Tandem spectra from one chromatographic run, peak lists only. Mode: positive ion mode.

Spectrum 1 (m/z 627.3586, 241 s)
#  Product m/z  Height
1  89.0604  2949
2  133.0878  2712
3  215.1277  10000
4  618.3531  2255
5  618.8567  3767
6  623.8315  1246
7  624.0357  2008
8  624.3347  2568
9  624.8237  1427
10  625.3460  2056

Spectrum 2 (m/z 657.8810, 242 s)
#  Product m/z  Height
1  89.0605  2310
2  133.0861  5288
3  173.1146  2205
4  213.1484  3062
5  215.1278  10000
6  295.2277  2195
7  640.3680  1776
8  649.3791  1682
9  651.3889  2225
10  657.8725  4890

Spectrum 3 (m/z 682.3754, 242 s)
#  Product m/z  Height
1  133.0853  664
2  215.1276  1339
3  351.2144  578
4  353.2295  2245
5  662.3742  556
6  663.3861  635
7  679.3763  2180
8  679.8909  2578
9  680.3915  2208
10  682.3748  10000

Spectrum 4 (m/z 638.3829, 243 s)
#  Product m/z  Height
1  89.0593  4023
2  133.0863  5069
3  177.1100  2757
4  215.1286  10000
5  216.1304  1472
6  303.1817  1593
7  635.3541  6797
8  635.8521  2226
9  636.3552  4588
10  636.8257  1712

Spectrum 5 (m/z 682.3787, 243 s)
#  Product m/z  Height
1  89.0599  769
2  133.0841  890
3  177.1119  993
4  215.1286  2729
5  353.2310  1677
6  671.3809  718
7  679.3812  3069
8  679.8977  2140
9  680.3925  2441
10  682.3732  10000

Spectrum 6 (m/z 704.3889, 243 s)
#  Product m/z  Height
1  89.0576  562
2  215.1271  2455
3  229.1437  750
4  393.2107  417
5  684.3866  417
6  701.3779  1040
7  701.8986  1493
8  702.4100  1783
9  702.8724  538
10  704.3880  10000

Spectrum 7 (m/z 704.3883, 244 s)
#  Product m/z  Height
1  133.0852  1108
2  177.1109  912
3  215.1282  2061
4  684.3892  729
5  693.3937  594
6  693.9010  803
7  701.3724  1187
8  701.9036  2788
9  702.4019  1650
10  704.3864  10000

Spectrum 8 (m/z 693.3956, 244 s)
#  Product m/z  Height
1  133.0836  3865
2  177.1111  4880
3  215.1294  10000
4  684.3876  3186
5  684.8964  3220
6  690.3745  9287
7  690.8687  3594
8  691.3817  6440
9  691.4191  4712
10  693.3964  6611

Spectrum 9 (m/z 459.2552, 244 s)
#  Product m/z  Height
1  115.0708  363
2  121.0991  370
3  143.1040  446
4  175.1117  306
5  181.1222  408
6  369.1696  319
7  441.2468  388
8  443.3101  293
9  457.2781  471
10  459.2564  10000

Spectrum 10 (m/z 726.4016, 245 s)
#  Product m/z  Height
1  89.0590  756
2  135.0791  694
3  199.1340  632
4  215.1279  2280
5  248.9466  591
6  273.1515  433
7  723.4092  3208
8  723.9169  1394
9  724.4177  2212
10  726.4004  10000

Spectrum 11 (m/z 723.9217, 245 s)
#  Product m/z  Height
1  89.0606  2190
2  97.0959  2190
3  133.0834  3890
4  199.1335  3368
5  215.1262  10000
6  303.1768  2256
7  720.4050  3793
8  721.4047  7159
9  722.4006  7945
10  723.9171  4771

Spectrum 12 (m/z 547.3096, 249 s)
#  Product m/z  Height
1  89.0568  577
2  133.0834  1043
3  161.0929  543
4  177.1080  568
5  199.1351  1340
6  213.1461  679
7  215.1235  814
8  544.3149  865
9  545.3177  2434
10  547.3118  10000

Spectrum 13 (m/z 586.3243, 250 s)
#  Product m/z  Height
1  89.0579  2267
2  109.1020  1356
3  133.0873  1599
4  177.1165  1882
5  199.1315  3867
6  277.1027  1417
7  583.3112  8159
8  583.8141  2267
9  584.3276  4434
10  586.3233  10000

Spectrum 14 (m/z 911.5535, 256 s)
#  Product m/z  Height
1  133.0833  186
2  351.1937  163
3  478.2896  163
4  753.4431  273
5  907.4962  396
6  907.6138  159
7  908.5016  173
8  908.5444  199
9  909.5097  625
10  911.5556  10000

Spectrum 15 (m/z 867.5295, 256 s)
#  Product m/z  Height
1  137.0569  231
2  177.0545  389
3  381.1502  240
4  607.3246  235
5  862.9917  249
6  863.4777  525
7  864.9406  217
8  865.4151  262
9  865.5103  855
10  867.5291  10000

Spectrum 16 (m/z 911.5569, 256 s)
#  Product m/z  Height
1  133.0833  161
2  239.1715  244
3  581.3062  193
4  891.4803  161
5  897.5731  189
6  907.6033  173
7  908.5327  298
8  909.0231  177
9  909.4978  632
10  911.5565  10000

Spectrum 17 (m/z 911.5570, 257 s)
#  Product m/z  Height
1  321.2465  205
2  357.2082  156
3  907.4836  218
4  907.5556  176
5  907.5938  238
6  908.5134  160
7  908.6054  143
8  909.4479  182
9  909.5413  368
10  911.5561  10000

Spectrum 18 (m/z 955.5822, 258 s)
#  Product m/z  Height
1  134.0890  210
2  239.1700  143
3  240.1669  126
4  321.2453  259
5  797.4525  140
6  951.6129  243
7  952.6284  140
8  953.4504  220
9  953.5693  659
10  955.5813  10000

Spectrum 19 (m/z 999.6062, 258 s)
#  Product m/z  Height
1  133.0841  195
2  239.1598  148
3  449.2267  152
4  670.3882  195
5  841.4783  159
6  995.5761  173
7  995.6609  753
8  996.5998  211
9  997.5793  383
10  999.6082  10000

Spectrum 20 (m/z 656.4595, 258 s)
#  Product m/z  Height
1  163.1085  2695
2  177.1094  2825
3  199.1329  3247
4  215.1261  3247
5  239.1640  10000
6  321.2414  5259
7  503.2836  4514
8  503.3248  3215
9  603.4105  4351
10  656.4639  5811

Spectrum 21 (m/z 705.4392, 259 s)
#  Product m/z  Height
1  177.1118  216
2  375.1995  242
3  547.3055  284
4  605.3512  226
5  701.8772  242
6  702.3868  698
7  703.3932  865
8  703.4241  737
9  703.8891  605
10  705.4405  10000

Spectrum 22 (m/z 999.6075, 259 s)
#  Product m/z  Height
1  133.0812  138
2  143.1085  151
3  321.2414  263
4  322.2461  153
5  995.5613  225
6  995.6587  557
7  996.5892  178
8  996.6456  193
9  997.5810  595
10  999.6066  10000

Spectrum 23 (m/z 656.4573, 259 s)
#  Product m/z  Height
1  89.0584  7515
2  133.0875  7295
3  177.1104  5459
4  199.1327  10000
5  503.3167  6812
6  603.4227  5029
7  653.3340  8975
8  653.3766  7622
9  654.3678  4919
10  656.4619  9624

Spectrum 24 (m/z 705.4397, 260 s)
#  Product m/z  Height
1  133.0874  302
2  345.1723  198
3  375.2011  284
4  605.3501  184
5  702.3908  184
6  702.9079  194
7  703.3940  837
8  703.8647  208
9  703.9059  232
10  705.4382  10000

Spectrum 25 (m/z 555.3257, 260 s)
#  Product m/z  Height
1  89.0586  692
2  151.1123  604
3  184.0721  751
4  199.1302  1591
5  239.1624  1149
6  552.3158  3447
7  552.8157  3137
8  553.2805  634
9  553.3267  1326
10  555.3245  10000

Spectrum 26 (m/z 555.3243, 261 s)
#  Product m/z  Height
1  89.0594  1131
2  133.0845  864
3  199.1321  1398
4  239.1658  1271
5  277.2175  1169
6  535.3196  718
7  552.3127  5488
8  552.8142  2935
9  553.3162  1519
10  555.3248  10000

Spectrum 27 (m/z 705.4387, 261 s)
#  Product m/z  Height
1  133.0811  279
2  177.1281  235
3  538.3000  245
4  547.3105  242
5  702.3473  417
6  702.4062  453
7  703.3247  265
8  703.3815  433
9  703.4269  487
10  705.4402  10000

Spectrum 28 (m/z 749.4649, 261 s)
#  Product m/z  Height
1  133.0866  224
2  184.0797  269
3  215.1289  245
4  340.2576  224
5  419.2290  212
6  421.2606  265
7  649.3760  359
8  746.3929  367
9  747.4242  869
10  749.4659  10000

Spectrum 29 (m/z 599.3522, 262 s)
#  Product m/z  Height
1  89.0582  444
2  133.0856  518
3  199.1329  612
4  239.1644  850
5  277.2150  522
6  520.2995  463
7  596.3453  4087
8  596.8432  2878
9  597.3429  1749
10  599.3496  10000

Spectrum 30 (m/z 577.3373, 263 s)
#  Product m/z  Height
1  89.0614  1061
2  177.1129  929
3  199.1303  1432
4  239.1595  1382
5  277.2151  713
6  339.2581  757
7  574.3283  2482
8  574.8312  1659
9  575.3217  2018
10  577.3392  10000
